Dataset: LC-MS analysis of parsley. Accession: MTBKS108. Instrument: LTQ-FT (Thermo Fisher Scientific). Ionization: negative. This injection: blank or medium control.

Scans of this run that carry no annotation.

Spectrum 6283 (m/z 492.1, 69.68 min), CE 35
          Mass  abundance (%)
         456.3            100
         454.3             43
         455.3             25
         445.5             18
         446.3              6
         407.1              4
         473.6              4
         418.2              2

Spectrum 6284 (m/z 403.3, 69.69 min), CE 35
          Mass  abundance (%)
         357.2            100
         339.3             54
         385.3             17
         387.3              6
         397.4              5
         333.5              4
         323.2              4
         275.3              4
         359.1              4
         366.0              3
         246.9              3
         313.8              3
         331.4              3
         270.4              3
         159.0              2
         211.1              2
         317.4              2
         311.2              2

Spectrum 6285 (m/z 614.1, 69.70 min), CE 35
          Mass  abundance (%)
         568.3            100
         570.3             75
         596.6             56
         577.5             49
         546.8             45
         541.7             43
         540.4             34
         361.0             32
         553.5             31
         566.0             29
         206.9             26
         387.4             24
         296.1             22
         609.1             21
         516.0             18
         491.2             17
         344.0             17
         331.4             15

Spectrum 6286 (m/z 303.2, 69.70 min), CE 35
          Mass  abundance (%)
         285.3            100
         287.3              3
         223.2              1
         267.3              1
         259.1              1

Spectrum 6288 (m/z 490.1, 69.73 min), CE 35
          Mass  abundance (%)
         454.2            100
         472.7              2
         444.6              2
         455.0              2
         443.8              2
         452.3              1
         425.5              1

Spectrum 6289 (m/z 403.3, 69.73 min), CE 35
          Mass  abundance (%)
         357.2            100
         339.3             75
         385.2             40
         341.5              6
         395.4              4
         367.3              4
         311.1              4
         384.1              4
         247.0              3
         387.1              3
         360.0              3
         309.7              3
         359.1              3
         162.9              3
         295.1              3
         160.8              3
         289.2              2
         273.0              2

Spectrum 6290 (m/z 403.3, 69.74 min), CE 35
          Mass  abundance (%)
         359.2            100
         341.3             28
         387.2              8
         315.6              3
         310.1              2
         289.1              1
         367.4              1
         361.1              1
         370.3              1
         246.7              1

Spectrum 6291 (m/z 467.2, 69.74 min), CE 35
          Mass  abundance (%)
         449.4            100
         429.3             31
         423.2             30
         420.7             30
         413.6             19
         431.4             18
         333.1             16
         421.3             13
         205.3             10
         399.2             10
         371.5              9
         450.2              8
         432.4              7
         314.8              7
         405.6              6
         451.3              6
         415.4              5
         412.1              5

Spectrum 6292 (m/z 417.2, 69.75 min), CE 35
          Mass  abundance (%)
         353.4            100
         371.2             89
         381.4             32
         372.8             20
         399.3             20
         400.0             16
         389.5             10
         247.0              8
         335.0              7
         339.1              5
         289.0              4
         181.1              4
         243.2              4
         388.2              4
         277.5              4
         275.6              4
         345.4              3
         355.5              3

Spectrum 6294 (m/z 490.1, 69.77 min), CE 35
          Mass  abundance (%)
         454.2            100
         444.2              4
         452.2              2
         471.5              1

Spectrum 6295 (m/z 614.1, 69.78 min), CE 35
          Mass  abundance (%)
         517.9            100
         567.7             76
         596.2             68
         301.4             65
         597.3             54
         534.5             53
         551.5             47
         607.1             46
         570.7             45
         559.2             34
         577.5             30
         283.8             29
         546.6             28
         285.1             20
         566.8             17
         560.9             17
         263.9             16
         600.8             15

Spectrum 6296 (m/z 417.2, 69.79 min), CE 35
          Mass  abundance (%)
         353.3            100
         399.2             40
         371.3             40
         373.1             17
         331.9             13
         268.3             12
         379.5              9
         345.3              8
         373.8              6
         411.5              6
         325.0              6
         413.2              5
         299.4              4
         354.4              4
         148.9              4
         255.4              4
         407.4              4
         349.0              4

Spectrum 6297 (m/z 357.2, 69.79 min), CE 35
          Mass  abundance (%)
         339.3            100
         311.1             11
         341.2              9
         285.3              9
         313.3              8
         323.3              7
         297.4              5
         321.3              4
         263.1              4
         229.2              4
         314.5              3
         299.4              3
         271.3              3
         288.9              2
         243.3              2
         273.3              2
         326.7              2
         341.9              2

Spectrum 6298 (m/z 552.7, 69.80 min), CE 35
          Mass  abundance (%)
         456.2            100
         221.9             74
         203.8             21
         516.1             21
         223.1             13
         457.4             12
         535.2             10
         508.6              8
         506.1              8
         454.2              7
         201.9              6
         507.3              5
         371.2              5
         478.4              5
         534.5              4
         552.7              4
         514.7              4
         543.8              4

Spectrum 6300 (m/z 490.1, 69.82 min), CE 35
          Mass  abundance (%)
         454.2            100
         452.3              3
         444.4              3
         472.2              2
         200.9              2
         446.2              1

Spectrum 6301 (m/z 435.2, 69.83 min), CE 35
          Mass  abundance (%)
         389.1            100
         417.3             89
         353.4             87
         400.3             77
         416.3             72
         371.1             55
         391.1             38
         373.9             29
         339.1             29
         313.0             25
         399.2             23
         390.1             23
         269.1             21
         415.4             20
         368.0             18
         206.9             17
         228.9             16
         335.6             13

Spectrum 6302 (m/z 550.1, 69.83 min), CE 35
          Mass  abundance (%)
         456.3            100
         221.9             68
         516.1             47
         505.8             28
         203.8             15
         454.2             15
         514.2             12
         219.9              7
         534.3              6
         325.4              5
         332.4              5
         508.4              5
         503.8              4
         506.8              4
         498.3              4
         495.3              3
         533.7              3
         455.0              3

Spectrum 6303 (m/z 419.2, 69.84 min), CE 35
          Mass  abundance (%)
         373.2            100
         355.2             61
         401.5             17
         382.5             14
         400.8             13
         383.6             12
         327.3             12
         374.5             11
         375.2             10
         412.1              9
         337.3              8
         341.4              7
         411.2              7
         285.0              6
         384.4              6
         404.3              6
         289.3              5
         394.1              5

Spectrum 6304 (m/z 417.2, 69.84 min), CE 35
          Mass  abundance (%)
         353.3            100
         371.2             90
         399.1             26
         335.3             16
         381.1             15
         409.2             14
         380.4             10
         369.4             10
         379.1              9
         372.9              7
         393.1              7
         395.7              6
         288.5              6
         306.9              6
         277.3              5
         397.0              5
         354.9              5
         213.1              5

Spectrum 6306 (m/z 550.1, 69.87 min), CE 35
          Mass  abundance (%)
         456.3            100
         221.8             64
         516.1             28
         203.8             23
         542.9             18
         220.0             16
         514.2             11
         506.7              8
         490.3              7
         428.4              6
         533.8              5
         454.2              5
         421.2              5
         373.3              4
         200.8              4
         537.1              4
         295.1              3
         250.2              3

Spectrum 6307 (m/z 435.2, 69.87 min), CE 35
          Mass  abundance (%)
         371.4            100
         389.3             95
         391.1             71
         388.5             70
         357.6             59
         353.6             58
         400.1             54
         355.4             48
         215.3             39
         417.8             39
         416.8             31
         335.5             24
         321.5             23
         340.1             22
         339.4             21
         247.1             17
         229.6             16
         406.9             15

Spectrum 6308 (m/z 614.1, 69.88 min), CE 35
          Mass  abundance (%)
         567.9            100
         576.1             56
         570.2             49
         596.1             45
         500.3             45
         552.7             40
         593.6             33
         522.3             31
         541.3             26
         578.9             25
         546.2             21
         471.7             21
         530.3             18
         523.2             16
         597.7             15
         345.9             15
         594.6             12
         485.6             11

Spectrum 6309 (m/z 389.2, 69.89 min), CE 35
          Mass  abundance (%)
         371.3            100
         343.2             41
         373.4             24
         325.3             20
         353.1             13
         275.2             11
         372.5             10
         327.2              9
         344.7              8
         299.3              7
         289.2              6
         185.1              5
         303.3              5
         295.5              5
         287.4              5
         191.2              4
         135.0              4
         293.1              4

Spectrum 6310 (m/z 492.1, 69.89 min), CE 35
          Mass  abundance (%)
         456.3            100
         457.3             75
         458.4             51
         455.3             20
         476.1              9
         447.3              5
         475.4              4
         484.6              3
         279.2              3
         449.4              2
         417.4              2
         376.2              2
         448.0              2
         180.9              1
         476.8              1
         479.3              1
         448.6              1
         204.9              1

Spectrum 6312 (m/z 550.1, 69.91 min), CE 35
          Mass  abundance (%)
         454.3            100
         219.8             75
         201.9             33
         514.4             19
         513.7             17
         504.1              7
         505.5              5
         400.3              4
         532.2              4
         481.4              4
         512.3              3
         496.2              3
         478.2              3
         482.2              2
         419.9              2
         506.4              2
         448.1              2
         503.0              2

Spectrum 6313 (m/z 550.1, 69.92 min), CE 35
          Mass  abundance (%)
         456.3            100
         221.9             65
         514.1             19
         203.8             17
         516.1             16
         454.3             13
         221.3             10
         455.5              8
         533.4              5
         202.8              4
         498.2              4
         509.4              4
         219.8              4
         497.6              3
         524.5              3
         263.4              3
         473.1              3
         333.4              3

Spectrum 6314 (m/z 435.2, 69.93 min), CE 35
          Mass  abundance (%)
         389.1            100
         391.4             53
         335.4             48
         339.3             47
         371.4             35
         400.3             34
         237.3             31
         185.1             20
         382.4             20
         412.2             18
         321.4             16
         417.2             16
         357.4             14
         390.0             13
         331.1             12
         276.2             11
         353.4             11
         267.3             10

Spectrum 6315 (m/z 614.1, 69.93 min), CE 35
          Mass  abundance (%)
         591.7            100
         567.4             81
         604.5             75
         596.0             37
         595.3             34
         568.3             31
         539.8             30
         594.0             28
         536.6             25
         517.5             24
         457.2             23
         524.3             22
         529.8             21
         421.4             19
         500.1             16
         439.4             16
         307.4             12
         597.2             12

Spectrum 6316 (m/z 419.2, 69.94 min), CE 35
          Mass  abundance (%)
         355.2            100
         373.2             82
         401.6             36
         383.0             15
         384.2             11
         201.0              9
         390.7              7
         374.8              7
         376.6              7
         178.9              6
         329.5              6
         346.2              5
         255.3              4
         337.2              3
         278.3              3
         413.3              3
         214.0              2
         160.9              2

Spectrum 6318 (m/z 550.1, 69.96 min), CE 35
          Mass  abundance (%)
         454.3            100
         219.8             67
         514.3             31
         201.9             16
         506.1              4
         531.4              4
         530.0              3
         504.0              3
         505.2              3
         475.8              2
         207.3              2
         507.7              2
         244.9              2
         456.3              2
         167.1              1
         532.3              1
         512.0              1
         482.2              1
